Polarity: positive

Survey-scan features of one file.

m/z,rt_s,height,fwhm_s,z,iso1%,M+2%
820.049,99,3.2e1,8,-,-,-
304.049,99,7.3e1,8,-,-,-
310.101,100,1.0e2,10,-,-,-
669.139,100,3.4e1,9,-,-,-
292.092,100,9.9e1,7,-,-,-
308.098,100,6.0e1,8,-,-,-
314.963,100,4.1e1,6,-,-,-
443.976,101,8.3e1,8,1,29,-
386.947,101,5.8e1,4,-,-,-
213.970,101,4.8e1,8,-,-,-
363.015,102,6.9e1,7,-,-,-
256.974,103,8.3e1,5,-,-,-
298.018,103,5.8e1,4,-,-,-
285.943,103,4.8e1,7,-,-,-
445.983,103,3.6e1,11,-,-,-
256.132,103,3.4e1,7,-,-,-
228.015,104,4.4e1,6,-,-,-
228.010,104,3.6e1,9,-,-,-
502.117,106,4.4e1,2,-,-,-
358.160,107,5.3e1,3,-,-,-
128.955,107,6.7e1,10,1,8,-
270.100,108,9.9e1,4,1,13,-
307.083,108,6.2e1,6,-,-,-
292.035,108,3.1e1,4,-,-,-
124.042,109,5.5e1,3,-,-,-
408.114,111,3.9e1,4,-,-,-
309.033,111,7.6e1,4,-,-,-
127.043,111,3.5e1,4,-,-,-
261.065,111,3.2e1,4,-,-,-
231.088,112,4.3e1,3,-,-,-
349.089,112,4.3e1,5,-,-,-
145.054,112,4.1e1,4,-,-,-
275.570,113,3.7e1,6,2,33,-
346.051,113,3.2e1,2,-,-,-
355.081,113,1.2e2,3,-,-,-
136.079,113,7.9e1,3,-,-,-
538.133,114,8.0e1,4,-,-,-
298.572,114,5.0e1,5,-,-,-
147.046,114,3.8e1,2,-,-,-
409.092,114,3.6e1,3,-,-,-
666.082,114,3.6e1,5,-,-,-
123.047,114,3.3e1,3,-,-,-
247.133,115,6.7e1,3,-,-,-
130.011,116,3.3e1,14,-,-,-
372.123,118,7.0e1,3,-,-,-
145.932,118,3.4e1,3,-,-,-
372.117,119,8.8e1,5,-,-,-
210.067,119,8.4e1,5,-,-,-
160.082,119,4.8e1,4,-,-,-
425.039,119,6.5e1,3,-,-,-
121.067,120,1.2e2,4,1,10,-
241.162,122,3.2e1,8,-,-,-
111.021,122,3.3e1,11,-,-,-
140.037,125,5.1e1,3,-,-,-
158.006,127,8.2e1,28,-,-,-
261.150,128,5.2e1,3,-,-,-
130.970,129,9.0e1,28,-,-,-
195.072,129,4.8e1,3,-,-,-
145.936,130,3.1e1,3,-,-,-
128.954,131,7.9e1,29,-,-,-
229.155,131,4.1e1,4,-,-,-
111.022,131,3.7e1,6,-,-,-
124.041,131,7.2e1,3,-,-,-
130.010,131,3.7e1,14,-,-,-
316.087,133,4.2e1,6,-,-,-
705.117,133,1.0e2,5,-,-,-
1517.225,133,5.1e1,4,-,-,-
931.078,134,1.1e2,4,1,36,37
1467.211,134,1.1e2,3,-,-,-
145.054,134,7.3e1,4,-,-,-
1466.195,134,7.3e1,4,-,-,-
1122.185,134,7.0e1,3,-,-,-
723.089,134,6.7e1,6,-,-,-
771.149,134,5.3e1,4,-,-,-
1786.365,134,4.7e1,4,-,-,-
684.190,134,4.3e1,4,-,-,-
1470.209,134,4.2e1,3,-,-,-
1174.099,134,3.9e1,4,-,-,-
750.117,134,3.9e1,4,-,-,-
1044.223,134,3.2e1,2,-,-,-
1437.257,134,3.1e1,3,-,-,-
1093.145,134,1.0e2,4,-,-,-
1493.249,134,9.9e1,3,1,62,-
587.205,134,8.6e1,3,-,-,-
132.382,134,8.5e1,3,-,-,-
1547.170,134,6.7e1,4,1,79,-
1787.345,134,5.8e1,3,-,-,-
764.147,134,5.2e1,4,-,-,-
1137.208,134,5.0e1,3,1,27,-
456.164,134,4.8e1,4,-,-,-
1510.283,134,4.2e1,3,-,-,-
1146.124,134,4.2e1,4,-,-,-
479.066,134,4.1e1,5,-,-,-
127.042,134,3.8e1,4,-,-,-
1789.342,134,3.6e1,3,-,-,-
785.078,134,3.2e1,5,-,-,-
332.062,135,1.2e2,6,-,-,-
1144.147,135,9.0e1,5,-,-,-
609.101,135,8.2e1,3,-,-,-
1224.174,135,6.8e1,4,-,-,-
851.120,135,6.2e1,5,1,52,-
1064.171,135,6.0e1,2,1,53,-
276.097,135,5.0e1,3,-,-,-
478.063,135,4.4e1,5,-,-,-
316.092,135,4.1e1,4,-,-,-
488.129,135,3.6e1,4,-,-,-
381.008,135,3.5e1,4,-,-,-
801.051,135,3.2e1,4,-,-,-
590.037,135,1.2e2,4,-,-,-
412.019,135,4.9e1,4,-,-,-
458.969,137,3.8e1,7,-,-,-
469.004,137,3.2e1,5,-,-,-
318.066,137,8.7e1,6,-,-,-
428.984,137,5.0e1,7,-,-,-
323.067,137,3.3e1,7,-,-,-
128.953,140,6.4e1,5,-,-,-
189.126,141,5.3e1,2,-,-,-
130.011,141,3.4e1,9,-,-,-
224.081,142,1.0e2,3,-,-,-
174.098,142,5.9e1,3,-,-,-
439.051,142,5.1e1,3,-,-,-
520.015,142,3.9e1,3,-,-,-
146.065,142,6.1e1,4,-,-,-
151.080,143,4.2e1,3,-,-,-
227.081,144,7.3e1,3,-,-,-
180.068,145,9.3e1,3,-,-,-
508.154,145,5.6e1,3,-,-,-
211.088,146,4.7e1,3,-,-,-
358.000,147,5.8e1,3,-,-,-
359.009,147,3.3e1,4,-,-,-
138.056,148,7.5e1,4,-,-,-
306.051,148,4.3e1,4,-,-,-
111.982,148,3.4e1,14,-,-,-
141.962,149,1.1e2,43,-,-,-
508.156,151,3.4e1,4,-,-,-
127.041,152,9.7e1,3,-,-,-
311.081,152,5.5e1,3,-,-,-
102.016,152,3.6e1,34,-,-,-
109.031,152,3.2e1,3,-,-,-
241.057,153,5.5e1,3,-,-,-
121.087,154,8.6e1,2,-,-,-
485.218,154,4.5e1,3,-,-,-
131.053,154,3.7e1,2,-,-,-
394.202,155,3.1e1,4,-,-,-
128.953,156,8.1e1,3,-,-,-
130.970,156,1.1e2,61,-,-,-
158.006,156,9.8e1,17,-,-,-
261.093,156,3.5e1,3,-,-,-
155.036,159,4.4e1,2,-,-,-
137.026,159,3.2e1,4,-,-,-
195.129,159,3.1e1,3,-,-,-
384.121,159,9.6e1,3,-,-,-
195.125,159,3.3e1,4,-,-,-
162.058,161,4.5e1,3,-,-,-
145.935,162,3.1e1,40,-,-,-
186.961,163,8.8e1,48,-,-,-
154.988,164,3.9e1,3,-,-,-
282.984,165,7.8e1,4,1,21,-
182.047,165,3.1e1,4,-,-,-
206.048,165,4.1e1,3,-,-,-
415.124,165,3.8e1,3,-,-,-
228.056,165,3.3e1,3,-,-,-
111.983,166,3.3e1,13,-,-,-
793.119,169,6.6e1,3,-,-,-
367.130,169,7.0e1,3,-,-,-
1012.134,169,4.8e1,2,-,-,-
174.976,169,3.3e1,4,-,-,-
314.016,169,3.3e1,3,-,-,-
170.102,170,7.2e1,3,-,-,-
220.091,170,6.0e1,3,-,-,-
424.112,170,4.1e1,3,-,-,-
518.058,170,3.5e1,3,-,-,-
455.058,170,3.7e1,4,-,-,-
158.008,173,8.8e1,5,-,-,-
130.009,173,4.5e1,11,-,-,-
441.998,175,9.5e1,3,-,-,-
362.039,176,1.0e2,4,-,-,-
332.080,176,7.2e1,2,-,-,-
483.029,176,4.6e1,4,-,-,-
440.997,176,3.9e1,4,-,-,-
111.985,177,3.6e1,10,-,-,-
229.158,179,8.9e1,10,-,-,-
115.968,179,3.2e1,34,-,-,-
284.997,180,7.8e1,5,-,-,-
154.989,180,3.8e1,5,-,-,-
182.989,184,3.3e1,6,-,-,-
446.029,184,3.4e1,3,-,-,-
395.016,185,6.9e1,3,-,-,-
160.083,185,4.8e1,3,-,-,-
342.109,185,5.3e1,4,-,-,-
154.992,186,3.6e1,6,-,-,-
141.961,187,9.5e1,17,-,-,-
128.954,187,9.1e1,39,-,-,-
229.156,187,5.1e1,5,-,-,-
130.012,187,4.7e1,18,-,-,-
111.982,191,3.7e1,3,-,-,-
413.148,192,5.5e1,2,-,-,-
191.035,193,7.7e1,4,-,-,-
154.990,194,3.5e1,7,-,-,-
158.006,195,9.7e1,38,-,-,-
141.963,197,9.7e1,4,-,-,-
111.022,197,5.4e1,62,-,-,-
130.011,197,5.3e1,6,-,-,-
186.960,198,9.1e1,14,-,-,-
307.173,198,4.5e1,3,-,-,-
182.975,198,4.4e1,4,-,-,-
111.986,198,3.3e1,3,-,-,-
102.016,198,4.9e1,21,-,-,-
518.087,200,5.5e1,4,-,-,-
1042.161,200,9.3e1,2,1,81,-
989.260,200,8.1e1,3,-,-,-
1011.208,200,6.7e1,2,-,-,-
306.035,200,5.8e1,4,-,-,-
944.200,200,5.5e1,3,-,-,-
798.146,200,4.8e1,2,-,-,-
452.123,200,4.2e1,3,-,-,-
436.153,200,4.1e1,3,-,-,-
136.116,200,3.8e1,3,-,-,-
185.126,201,1.2e2,3,-,-,-
996.118,201,9.2e1,3,1,65,-
138.131,201,7.8e1,4,-,-,-
401.109,201,7.7e1,3,-,-,-
449.074,201,7.5e1,4,1,47,-
871.118,201,6.8e1,3,-,-,-
1310.314,201,5.5e1,2,1,72,-
894.231,201,4.8e1,2,-,-,-
745.108,201,4.6e1,4,-,-,-
351.102,201,4.5e1,4,-,-,-
186.122,201,3.9e1,2,-,-,-
368.110,201,8.4e1,3,-,-,-
737.227,201,7.1e1,3,-,-,-
352.097,201,4.7e1,3,-,-,-
755.097,201,4.1e1,4,-,-,-
999.115,201,3.6e1,3,-,-,-
873.111,201,3.5e1,3,-,-,-
504.993,202,9.6e1,4,-,-,-
239.056,202,7.6e1,4,-,-,-
367.104,202,5.4e1,2,-,-,-
189.052,202,4.6e1,5,-,-,-
259.128,202,3.7e1,3,-,-,-
665.047,202,3.4e1,4,-,-,-
174.041,202,3.1e1,4,-,-,-
393.075,202,6.2e1,5,-,-,-
501.997,202,4.3e1,4,-,-,-
111.021,204,5.0e1,4,-,-,-
354.008,206,6.6e1,4,-,-,-
130.010,208,4.4e1,7,-,-,-
130.067,209,3.6e1,6,-,-,-
186.961,211,1.0e2,31,-,-,-
369.124,212,1.2e2,7,-,-,-
611.164,213,3.3e1,4,-,-,-
158.006,215,1.0e2,24,-,-,-
539.137,217,3.8e1,2,-,-,-
128.954,219,9.9e1,27,-,-,-
141.962,222,9.9e1,21,-,-,-
125.025,222,3.9e1,3,-,-,-
141.960,223,8.9e1,6,-,-,-
115.969,223,3.0e1,10,-,-,-
649.093,224,7.3e1,3,1,36,-
773.229,224,6.7e1,2,-,-,-
648.088,224,6.8e1,3,-,-,-
194.072,224,6.2e1,3,-,-,-
794.145,224,5.5e1,3,-,-,-
356.130,224,5.0e1,4,-,-,-
372.124,224,4.2e1,3,-,-,-
397.031,225,1.2e2,3,1,40,-
422.141,225,8.7e1,3,-,-,-
1137.319,225,3.3e1,9,-,-,-
369.118,226,9.0e1,5,-,-,-
183.074,226,3.4e1,3,-,-,-
111.986,228,3.3e1,6,-,-,-
398.192,229,1.1e2,3,-,-,-
233.087,229,5.8e1,3,-,-,-
175.044,230,1.1e2,4,1,17,-
608.654,230,8.6e1,2,-,-,-
549.190,230,8.3e1,2,-,-,-
174.972,230,7.3e1,4,-,-,-
325.115,230,5.2e1,3,-,-,-
209.074,230,4.7e1,5,-,-,-
603.108,230,4.6e1,3,-,-,-
378.031,230,1.2e2,2,-,-,-
175.042,230,1.1e2,4,1,17,-
414.091,230,8.3e1,3,-,-,-
801.220,230,6.9e1,3,-,-,-
482.063,230,5.2e1,2,-,-,-
1061.273,230,3.7e1,2,-,-,-
595.174,232,5.5e1,4,-,-,-
923.157,232,3.4e1,3,-,-,-
385.123,232,3.2e1,4,-,-,-
423.087,232,8.3e1,3,-,-,-
398.118,232,5.0e1,3,-,-,-
479.079,232,4.5e1,3,-,-,-
415.122,232,4.4e1,4,-,-,-
219.062,232,4.3e1,3,-,-,-
1010.076,232,3.4e1,3,-,-,-
452.039,233,1.2e2,3,-,-,-
535.006,233,5.8e1,3,-,-,-
177.084,233,5.2e1,3,-,-,-
239.071,233,4.7e1,3,-,-,-
269.064,233,4.5e1,3,-,-,-
383.128,233,3.7e1,3,-,-,-
783.239,233,3.0e1,2,-,-,-
403.125,233,4.6e1,4,-,-,-
442.140,235,7.5e1,3,-,-,-
111.983,235,3.3e1,6,-,-,-
741.238,238,7.2e1,3,-,-,-
418.176,238,1.1e2,3,-,-,-
386.128,238,1.1e2,3,-,-,-
208.074,238,1.0e2,4,-,-,-
795.246,238,8.1e1,3,-,-,-
369.125,238,4.0e1,3,-,-,-
182.976,238,3.5e1,6,-,-,-
700.291,240,3.3e1,4,-,-,-
191.146,241,9.1e1,4,-,-,-
443.137,241,7.8e1,4,-,-,-
387.205,241,7.3e1,3,-,-,-
409.193,241,4.9e1,4,-,-,-
225.152,241,4.7e1,3,-,-,-
1257.386,241,5.1e1,4,1,78,-
186.960,245,1.0e2,41,-,-,-
154.992,245,4.7e1,13,-,-,-
112.020,246,3.2e1,5,-,-,-
757.232,246,1.2e2,4,1,41,-
169.982,247,3.0e1,19,-,-,-
102.016,247,4.7e1,49,-,-,-
141.962,248,9.6e1,65,1,14,-
112.017,249,3.0e1,8,-,-,-
207.067,249,5.7e1,6,-,-,-
699.140,249,5.4e1,4,2,53,-
339.112,249,3.0e1,4,-,-,-
698.648,250,4.5e1,4,1,63,-
111.986,251,3.7e1,21,-,-,-
325.060,252,8.9e1,4,-,-,-
326.068,252,5.3e1,3,-,-,-
353.174,252,3.4e1,3,-,-,-
1373.383,252,3.3e1,4,-,-,-
476.318,253,4.3e1,4,-,-,-
648.095,255,8.3e1,3,1,63,22
487.045,255,4.3e1,4,-,-,-
340.165,256,1.0e2,5,1,16,-
231.056,256,5.2e1,4,-,-,-
598.190,256,3.7e1,4,-,-,-
417.078,257,6.4e1,3,-,-,-
231.051,257,5.6e1,4,-,-,-
377.057,257,4.9e1,4,-,-,-
207.142,257,4.6e1,4,-,-,-
387.208,257,3.0e1,4,-,-,-
449.113,258,8.1e1,3,-,-,-
237.194,260,7.4e1,2,-,-,-
808.170,261,4.1e1,4,-,-,-
741.237,262,9.5e1,2,-,-,-
772.281,262,6.5e1,4,1,45,-
520.339,263,3.6e1,3,-,-,-
315.141,263,3.2e1,4,-,-,-
443.303,264,9.8e1,2,-,-,-
154.992,265,4.6e1,13,-,-,-
422.029,267,5.2e1,4,-,-,-
455.038,267,4.8e1,3,-,-,-
558.198,267,4.4e1,2,-,-,-
536.010,267,3.7e1,4,-,-,-
452.039,268,8.7e1,2,1,44,-
421.023,268,7.7e1,4,-,-,-
205.046,268,6.7e1,3,-,-,-
206.056,268,6.1e1,4,-,-,-
535.010,268,5.9e1,3,-,-,-
239.064,268,4.1e1,4,-,-,-
145.059,268,3.1e1,5,-,-,-
154.989,270,4.5e1,4,-,-,-
741.242,272,4.8e1,4,-,-,-
207.141,273,1.1e2,4,-,-,-
440.120,273,8.8e1,3,-,-,-
575.185,275,6.4e1,3,-,-,-
632.096,276,1.1e2,4,1,45,-
528.067,276,1.1e2,4,1,29,-
674.124,276,9.7e1,4,-,-,-
569.095,276,5.1e1,4,-,-,-
1064.200,277,3.0e1,4,-,-,-
169.983,278,3.2e1,9,-,-,-
193.087,279,3.4e1,3,-,-,-
323.129,279,3.1e1,4,-,-,-
186.961,280,1.0e2,19,1,14,-
520.201,280,4.6e1,4,1,33,-
538.229,280,4.0e1,6,-,-,-
341.151,280,3.3e1,4,-,-,-
358.145,280,3.0e1,3,-,-,-
609.192,281,3.7e1,3,-,-,-
219.105,281,8.1e1,4,-,-,-
115.968,282,3.3e1,8,-,-,-
154.993,283,5.3e1,15,-,-,-
102.016,284,4.9e1,31,-,-,-
237.115,285,8.7e1,3,-,-,-
441.143,287,6.1e1,3,-,-,-
396.055,287,5.4e1,4,-,-,-
343.125,287,4.9e1,5,-,-,-
436.187,287,4.5e1,2,-,-,-
188.113,288,1.2e2,4,1,14,-
355.125,288,7.2e1,5,-,-,-
325.111,288,4.7e1,5,-,-,-
397.065,288,3.2e1,4,-,-,-
112.018,289,3.9e1,24,-,-,-
